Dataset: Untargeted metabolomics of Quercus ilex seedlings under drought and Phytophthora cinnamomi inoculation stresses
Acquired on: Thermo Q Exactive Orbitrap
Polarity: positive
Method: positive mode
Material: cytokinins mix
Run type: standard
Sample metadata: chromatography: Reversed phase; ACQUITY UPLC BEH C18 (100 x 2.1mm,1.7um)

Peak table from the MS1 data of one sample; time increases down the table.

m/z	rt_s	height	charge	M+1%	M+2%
175.9883	882	1.5e5	-	-	-
154.9554	882	1.6e5	-	-	-
125.0232	882	1.6e5	-	-	-
143.9966	883	6.2e5	-	-	-
182.9902	883	1.5e5	-	-	-
153.9973	883	1.3e5	-	-	-
332.8750	883	1.3e5	-	-	-
120.0442	883	1.3e5	-	-	-
172.9867	884	1.5e5	-	-	-
135.0439	884	1.5e5	-	-	-
178.9998	884	1.4e5	-	-	-
227.9558	884	1.3e5	-	-	-
181.9785	885	1.4e5	-	-	-
98.9873	886	2.5e5	-	-	-
223.0633	886	1.4e5	-	-	-
94.0650	886	1.7e5	-	-	-
137.0249	886	1.2e5	-	-	-
91.9553	886	1.2e5	-	-	-
165.0908	888	1.7e5	-	-	-
100.1119	888	1.3e5	-	-	-
143.9966	889	6.2e5	-	-	-
169.9772	889	1.3e5	-	-	-
280.1621	890	1.3e5	-	-	-
117.9455	891	1.4e5	-	-	-
188.9919	891	1.3e5	-	-	-
137.0293	893	1.4e5	-	-	-
